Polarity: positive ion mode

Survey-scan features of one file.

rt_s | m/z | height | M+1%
817 | 158.001 | 1.3e1 | -
818 | 140.956 | 1.1e1 | -
818 | 137.963 | 9.6e0 | -
818 | 483.268 | 3.4e1 | -
818 | 154.973 | 2.3e1 | -
818 | 100.013 | 2.1e1 | -
819 | 417.247 | 1.2e1 | -
819 | 117.964 | 1.1e1 | -
819 | 101.008 | 9.1e0 | -
820 | 466.265 | 2.0e1 | -
820 | 443.334 | 1.5e1 | -
821 | 145.958 | 2.5e1 | -
821 | 113.967 | 2.3e1 | -
821 | 578.183 | 1.9e1 | -
821 | 839.523 | 1.2e1 | -
821 | 509.273 | 1.6e1 | -
822 | 101.074 | 1.8e1 | -
822 | 291.613 | 1.3e1 | -
822 | 101.509 | 9.1e0 | -
822 | 243.888 | 3.7e1 | -
822 | 290.608 | 2.4e1 | -
822 | 540.182 | 1.9e1 | -
823 | 541.189 | 2.8e1 | -
823 | 182.963 | 2.4e1 | -
823 | 223.992 | 2.2e1 | -
823 | 101.007 | 1.0e1 | -
825 | 112.521 | 3.2e1 | -
825 | 101.070 | 1.7e1 | -
825 | 271.094 | 1.6e1 | -
825 | 137.968 | 1.3e1 | -
826 | 795.525 | 1.0e1 | -
827 | 100.011 | 1.9e1 | -
827 | 483.278 | 2.5e1 | -
827 | 302.978 | 1.9e1 | -
827 | 506.262 | 1.2e1 | -
827 | 452.392 | 8.1e0 | -
828 | 466.267 | 2.1e1 | -
828 | 101.011 | 1.5e1 | -
828 | 137.962 | 1.0e1 | -
829 | 839.520 | 1.8e1 | -
829 | 487.351 | 1.1e1 | -
829 | 128.948 | 1.0e1 | -
830 | 183.971 | 8.1e0 | -
830 | 141.956 | 2.5e1 | -
830 | 154.967 | 1.5e1 | -
831 | 145.958 | 2.6e1 | -
831 | 101.506 | 1.2e1 | -
832 | 130.967 | 8.6e0 | -
832 | 399.312 | 1.1e1 | -
833 | 452.400 | 1.6e1 | -
834 | 142.991 | 1.9e1 | -
834 | 429.318 | 1.7e1 | -
834 | 256.918 | 1.6e1 | -
834 | 112.083 | 8.1e0 | -
835 | 340.359 | 3.4e1 | -
835 | 138.981 | 1.4e1 | -
835 | 114.014 | 1.2e1 | -
836 | 140.997 | 4.9e1 | -
836 | 182.966 | 4.4e1 | -
836 | 186.982 | 3.1e1 | -
836 | 702.517 | 1.2e1 | -
836 | 110.019 | 2.9e1 | -
836 | 223.986 | 2.7e1 | -
838 | 144.980 | 2.1e1 | -
839 | 145.959 | 2.6e1 | -
839 | 702.522 | 1.1e1 | 47
839 | 101.068 | 2.0e1 | -
839 | 466.419 | 9.1e0 | -
840 | 115.966 | 3.4e1 | -
840 | 138.974 | 1.1e1 | -
840 | 550.515 | 9.1e0 | -
841 | 113.965 | 2.1e1 | -
841 | 144.987 | 1.2e1 | -
841 | 834.599 | 1.0e1 | -
841 | 895.404 | 9.1e0 | -
841 | 391.803 | 9.1e0 | -
842 | 223.991 | 2.6e1 | -
842 | 101.009 | 1.4e1 | -
842 | 244.884 | 1.1e1 | -
842 | 424.372 | 1.0e1 | -
843 | 599.395 | 2.0e1 | -
843 | 100.013 | 1.8e1 | -
843 | 286.903 | 8.5e0 | -
843 | 182.969 | 3.6e1 | -
844 | 142.994 | 1.5e1 | -
845 | 245.882 | 2.5e1 | -
845 | 284.915 | 2.5e1 | -
845 | 790.583 | 1.6e1 | -
845 | 101.505 | 1.6e1 | -
845 | 100.011 | 2.0e1 | -
845 | 187.983 | 8.1e0 | -
846 | 578.572 | 9.1e0 | -
846 | 165.992 | 2.0e1 | -
846 | 746.560 | 1.3e1 | -
847 | 256.914 | 1.4e1 | -
847 | 117.960 | 1.2e1 | -
847 | 182.190 | 9.1e0 | -
847 | 791.566 | 8.1e0 | -
847 | 413.279 | 7.1e0 | -
848 | 138.975 | 1.7e1 | -
848 | 114.014 | 9.8e0 | -
848 | 895.410 | 8.1e0 | -
848 | 158.956 | 1.6e1 | -
848 | 355.281 | 1.2e1 | -
849 | 186.980 | 3.4e1 | -
849 | 839.506 | 1.7e1 | -
849 | 142.988 | 1.9e1 | -
849 | 113.521 | 8.1e0 | -
850 | 311.256 | 1.9e1 | -
850 | 241.887 | 2.6e1 | -
850 | 145.961 | 2.3e1 | -
851 | 526.433 | 1.0e1 | -
851 | 243.888 | 4.6e1 | -
851 | 839.481 | 1.8e1 | -
851 | 144.984 | 1.8e1 | -
851 | 702.503 | 1.5e1 | -
851 | 333.153 | 8.1e0 | -
852 | 417.244 | 7.1e0 | -
852 | 158.962 | 1.8e1 | -
852 | 101.011 | 1.2e1 | -
852 | 661.200 | 8.1e0 | -
853 | 165.992 | 2.3e1 | -
853 | 408.365 | 1.2e1 | -
854 | 100.012 | 2.4e1 | -
854 | 223.988 | 2.2e1 | -
854 | 141.985 | 4.1e1 | -
854 | 115.964 | 2.7e1 | -
854 | 312.258 | 8.1e0 | -
855 | 604.565 | 1.2e1 | -
855 | 616.438 | 8.5e0 | -
855 | 560.515 | 8.1e0 | -
855 | 186.978 | 3.4e1 | -
855 | 712.474 | 2.8e1 | -
855 | 101.071 | 1.8e1 | -
855 | 815.358 | 7.1e0 | -
856 | 549.402 | 4.4e1 | -
856 | 497.307 | 4.3e1 | -
856 | 384.188 | 3.3e1 | -
856 | 734.447 | 2.4e1 | -
856 | 728.491 | 2.1e1 | -
856 | 165.986 | 1.8e1 | -
858 | 110.018 | 2.7e1 | -
858 | 100.958 | 1.0e1 | -
858 | 154.989 | 9.9e0 | -
858 | 544.475 | 9.1e0 | -
858 | 634.617 | 8.1e0 | -
858 | 145.957 | 2.5e1 | -
858 | 570.481 | 1.6e1 | -
858 | 897.432 | 1.0e1 | -
858 | 572.453 | 7.9e0 | -
859 | 142.989 | 2.7e1 | -
859 | 245.878 | 2.4e1 | -
859 | 124.966 | 7.1e0 | -
859 | 311.260 | 3.6e1 | -
859 | 113.014 | 2.7e1 | -
859 | 635.424 | 2.0e1 | -
859 | 592.580 | 9.1e0 | -
859 | 576.542 | 8.1e0 | -
860 | 112.518 | 3.6e1 | -
860 | 448.253 | 2.9e1 | -
860 | 144.986 | 1.6e1 | -
861 | 581.400 | 2.8e1 | -
861 | 138.974 | 1.4e1 | -
861 | 315.192 | 8.1e0 | -
861 | 540.555 | 8.1e0 | -
861 | 182.963 | 4.1e1 | -
861 | 672.415 | 3.3e1 | -
861 | 223.990 | 2.7e1 | -
861 | 114.015 | 1.3e1 | -
861 | 117.957 | 1.2e1 | -
862 | 101.507 | 1.4e1 | -
862 | 453.788 | 1.3e1 | -
863 | 286.907 | 1.6e1 | -
863 | 895.418 | 1.3e1 | -
863 | 109.519 | 7.1e0 | -
863 | 241.885 | 2.6e1 | -
863 | 101.009 | 1.3e1 | -
863 | 312.263 | 1.1e1 | -
863 | 604.562 | 1.0e1 | -
864 | 284.914 | 2.9e1 | -
864 | 466.260 | 3.5e1 | -
864 | 578.190 | 1.0e1 | -
865 | 182.967 | 3.9e1 | -
865 | 245.882 | 2.1e1 | -
865 | 537.188 | 1.0e1 | -
865 | 466.420 | 1.6e1 | -
865 | 256.920 | 1.3e1 | -
865 | 244.886 | 1.1e1 | -
866 | 448.249 | 4.7e1 | -
866 | 113.016 | 4.3e1 | -
866 | 113.967 | 1.8e1 | -
866 | 422.381 | 1.7e1 | -
866 | 399.303 | 1.6e1 | -
866 | 658.524 | 1.0e1 | -
866 | 652.670 | 9.1e0 | -
866 | 137.959 | 8.1e0 | -
866 | 141.981 | 5.1e1 | -
866 | 158.963 | 1.8e1 | -
866 | 314.279 | 9.3e0 | -
867 | 145.955 | 2.7e1 | -
